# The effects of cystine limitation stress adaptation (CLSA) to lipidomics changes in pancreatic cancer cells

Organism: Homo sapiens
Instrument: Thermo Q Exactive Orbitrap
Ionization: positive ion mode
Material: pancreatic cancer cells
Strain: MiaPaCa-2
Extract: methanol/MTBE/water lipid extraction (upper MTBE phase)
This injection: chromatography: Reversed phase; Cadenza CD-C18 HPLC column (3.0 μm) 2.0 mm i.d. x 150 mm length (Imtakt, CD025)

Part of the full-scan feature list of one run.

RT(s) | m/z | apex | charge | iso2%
1577 | 158.1540 | 5.1e5 | - | -
1577 | 548.3431 | 5.0e5 | - | -
1577 | 314.2326 | 4.7e5 | - | -
1577 | 754.7067 | 4.4e5 | - | -
1577 | 196.2061 | 3.8e5 | - | -
1577 | 280.1755 | 3.8e5 | - | -
1577 | 414.2855 | 3.2e5 | - | -
1580 | 212.2010 | 2.8e6 | - | -
1580 | 992.8854 | 1.2e6 | 1 | -
1580 | 784.7174 | 1.1e6 | - | -
1580 | 534.3636 | 4.3e5 | - | -
1580 | 249.2538 | 4.0e5 | - | -
1580 | 1018.9001 | 4.0e5 | - | -
1580 | 210.2045 | 3.9e5 | - | -
1580 | 458.3113 | 3.7e5 | - | -
1580 | 390.2125 | 3.5e5 | - | -
1582 | 920.7912 | 4.1e6 | 1 | -
1582 | 948.8208 | 3.8e6 | - | -
1582 | 934.8056 | 3.4e6 | 1 | -
1582 | 156.1384 | 1.9e6 | - | -
1582 | 844.7145 | 1.6e6 | - | -
1582 | 666.5905 | 1.5e6 | - | -
1582 | 700.6239 | 1.3e6 | - | -
1582 | 774.6734 | 1.2e6 | - | -
1582 | 919.7714 | 6.9e5 | - | -
1582 | 242.2843 | 6.5e5 | - | -
1582 | 532.3482 | 4.7e5 | - | -
1582 | 380.2646 | 4.2e5 | - | -
1586 | 846.6938 | 4.5e6 | 1 | -
1586 | 882.7319 | 8.8e5 | - | -
1588 | 672.6261 | 4.5e6 | - | -
1588 | 893.7544 | 1.5e6 | - | -
1588 | 864.7648 | 1.2e6 | - | -
1588 | 195.1857 | 8.4e5 | - | -
1591 | 1002.7815 | 4.6e6 | 1 | -
1591 | 708.6978 | 9.0e5 | - | -
1591 | 235.1693 | 7.7e5 | - | -
1591 | 977.8928 | 6.9e5 | - | -
1592 | 950.8747 | 5.8e6 | 1 | 18
1592 | 882.7749 | 5.5e6 | 1 | -
1592 | 908.8277 | 3.4e6 | 1 | -
1592 | 922.8442 | 2.6e6 | 1 | -
1592 | 936.8597 | 1.6e6 | 1 | -
1592 | 931.7828 | 1.5e6 | - | -
1592 | 142.1227 | 1.2e6 | - | -
1592 | 838.7495 | 1.1e6 | - | -
1592 | 867.7395 | 1.0e6 | - | -
1592 | 907.8113 | 8.5e5 | - | -
1592 | 768.7216 | 6.4e5 | - | -
1595 | 367.3357 | 1.9e6 | - | -
1595 | 764.6763 | 1.9e6 | 1 | -
1595 | 912.7421 | 1.7e6 | 1 | -
1595 | 968.7704 | 1.2e6 | 1 | -
1595 | 848.7696 | 1.1e6 | - | -
1595 | 934.8435 | 6.7e5 | 1 | -
1595 | 508.3121 | 4.5e5 | - | -
1595 | 292.1753 | 4.2e5 | - | -
1598 | 840.7653 | 4.8e6 | 1 | -
1598 | 882.8125 | 2.6e6 | - | -
1598 | 896.8277 | 2.2e6 | - | -
1598 | 790.6918 | 1.9e6 | 1 | -
1598 | 948.8594 | 1.0e6 | - | -
1598 | 818.6990 | 7.7e5 | - | -
1598 | 890.7799 | 6.9e5 | 1 | -
1598 | 170.1903 | 5.5e5 | - | -
1598 | 865.7673 | 5.4e5 | - | -
1598 | 1027.8509 | 5.4e5 | - | -
1598 | 880.7957 | 5.1e5 | - | -
1598 | 820.7394 | 4.3e5 | - | -
1598 | 786.6012 | 4.2e5 | - | -
1598 | 187.0966 | 3.5e5 | - | -
1598 | 370.2590 | 3.3e5 | - | -
1598 | 157.0860 | 3.3e5 | - | -
1598 | 237.1697 | 3.2e5 | - | -
1601 | 654.6396 | 4.8e6 | 1 | -
1601 | 806.7592 | 2.6e6 | 1 | -
1601 | 886.7246 | 1.8e6 | 1 | -
1601 | 680.6550 | 1.2e6 | 1 | -
1601 | 974.8751 | 1.0e6 | 1 | -
1601 | 240.2322 | 9.5e5 | - | -
1601 | 154.1590 | 7.8e5 | - | -
1601 | 168.1384 | 6.7e5 | - | -
1601 | 881.7970 | 5.2e5 | - | -
1601 | 227.2118 | 4.7e5 | - | -
1601 | 966.8663 | 4.6e5 | - | -
1601 | 504.3171 | 4.5e5 | - | -
1601 | 164.1435 | 4.5e5 | - | -
1601 | 403.2885 | 4.4e5 | - | -
1601 | 183.1017 | 4.1e5 | - | -
1601 | 314.1964 | 3.9e5 | - | -
1601 | 146.1540 | 3.8e5 | - | -
1601 | 144.1383 | 3.2e5 | - | -
1605 | 170.1540 | 4.3e6 | - | -
1605 | 376.2694 | 1.4e6 | - | -
1605 | 748.6810 | 9.8e5 | - | -
1605 | 450.3579 | 9.6e5 | - | -
1605 | 318.2275 | 9.2e5 | - | -
1605 | 976.8899 | 8.8e5 | - | -
1605 | 405.2680 | 7.3e5 | - | -
1605 | 182.1905 | 6.6e5 | - | -
1605 | 184.2061 | 6.3e5 | - | -
1605 | 226.2278 | 6.1e5 | - | -
1605 | 192.1748 | 5.6e5 | - | -
1605 | 188.2284 | 5.5e5 | - | -
1605 | 154.1420 | 5.3e5 | - | -
1605 | 235.2381 | 4.9e5 | - | -
1605 | 142.1591 | 4.8e5 | - | -
1605 | 534.3280 | 4.4e5 | - | -
1605 | 143.1543 | 4.2e5 | - | -
1605 | 212.2121 | 4.1e5 | - | -
1605 | 276.1805 | 3.9e5 | - | -
1605 | 435.2785 | 3.6e5 | - | -
1605 | 386.2901 | 3.4e5 | - | -
1608 | 198.1854 | 4.8e6 | - | -
1608 | 696.6505 | 4.4e6 | 1 | -
1608 | 184.1697 | 4.2e6 | - | -
1608 | 866.7230 | 3.7e6 | 1 | -
1608 | 652.6601 | 3.1e6 | - | -
1608 | 780.7456 | 1.8e6 | - | -
1608 | 950.8271 | 1.8e6 | - | -
1608 | 892.7945 | 1.6e6 | 1 | -
1608 | 378.2486 | 1.6e6 | - | -
1608 | 194.1541 | 1.4e6 | - | -
1608 | 464.3736 | 1.3e6 | 1 | -
1608 | 686.6439 | 1.1e6 | - | -
1608 | 460.3271 | 1.0e6 | - | -
1608 | 422.2749 | 9.6e5 | - | -
1608 | 244.1908 | 9.6e5 | - | -
1608 | 334.2224 | 9.3e5 | - | -
1608 | 227.2481 | 8.9e5 | - | -
1608 | 277.1799 | 8.4e5 | - | -
1608 | 168.1747 | 7.9e5 | - | -
1608 | 156.1748 | 7.7e5 | - | -
1608 | 478.3895 | 7.3e5 | - | -
1608 | 316.2484 | 6.5e5 | - | -
1608 | 452.2491 | 6.4e5 | - | -
1608 | 364.2693 | 6.4e5 | - | -
1608 | 302.1963 | 5.7e5 | - | -
1608 | 241.2638 | 5.3e5 | - | -
1608 | 918.8095 | 5.1e5 | - | -
1608 | 172.1696 | 5.0e5 | - | -
1608 | 380.2642 | 4.8e5 | - | -
1608 | 360.2016 | 4.6e5 | - | -
1608 | 306.2275 | 4.6e5 | - | -
1608 | 156.1577 | 4.6e5 | - | -
1608 | 328.2119 | 4.4e5 | - | -
1608 | 202.1804 | 4.1e5 | - | -
1608 | 174.1126 | 4.0e5 | - | -
1608 | 916.7951 | 3.5e5 | - | -
1611 | 858.7297 | 4.8e6 | 1 | -
1611 | 918.7540 | 4.7e6 | 1 | -
1611 | 866.7805 | 3.6e6 | 1 | 27
1611 | 892.7386 | 2.7e6 | 1 | -
1611 | 951.8776 | 1.8e6 | - | -
1611 | 924.8080 | 1.5e6 | - | -
1611 | 936.8606 | 1.2e6 | - | -
1611 | 909.8319 | 1.1e6 | - | -
1611 | 492.4051 | 8.8e5 | - | -
1611 | 338.3416 | 7.3e5 | - | -
1611 | 430.2803 | 6.7e5 | - | -
1611 | 364.2567 | 6.5e5 | - | -
1611 | 761.5885 | 5.3e5 | - | -
1611 | 342.2276 | 5.3e5 | - | -
1611 | 408.2594 | 4.0e5 | - | -
1611 | 488.3222 | 3.9e5 | - | -
1611 | 548.3435 | 3.8e5 | - | -
1611 | 938.8693 | 3.5e5 | - | -
1613 | 1389.9635 | 4.1e6 | - | -
1613 | 765.7810 | 3.1e6 | 1 | -
1613 | 844.6780 | 2.3e6 | - | -
1613 | 1002.8488 | 2.2e6 | 1 | -
1613 | 226.2166 | 1.7e6 | - | -
1613 | 1362.9439 | 1.3e6 | - | -
1613 | 895.8142 | 8.4e5 | - | -
1613 | 962.8742 | 8.3e5 | - | -
1613 | 920.8267 | 7.1e5 | 1 | -
1613 | 960.8010 | 6.4e5 | - | -
1613 | 358.2224 | 4.7e5 | - | -
1613 | 987.8199 | 4.4e5 | - | -
1613 | 878.7795 | 4.3e5 | - | -
1613 | 447.3471 | 3.5e5 | - | -
1617 | 926.7566 | 2.9e6 | 1 | -
1617 | 768.7225 | 2.2e6 | - | -
1617 | 978.9038 | 1.1e6 | - | -
1617 | 436.2908 | 9.6e5 | - | -
1617 | 964.8909 | 7.5e5 | - | -
1617 | 336.2380 | 6.8e5 | - | -
1617 | 1014.8464 | 5.5e5 | - | -
1617 | 504.3535 | 5.1e5 | - | -
1617 | 213.2043 | 4.7e5 | - | -
1617 | 314.2326 | 4.6e5 | - | -
1617 | 594.3848 | 4.3e5 | - | -
1617 | 1002.9017 | 4.0e5 | - | -
1619 | 832.7149 | 5.4e6 | 1 | -
1619 | 994.7863 | 2.1e6 | - | -
1619 | 804.7080 | 7.4e5 | - | -
1619 | 684.6280 | 6.8e5 | - | -
1619 | 360.2746 | 6.0e5 | - | -
1619 | 434.3115 | 5.4e5 | - | -
1619 | 480.3172 | 5.3e5 | - | -
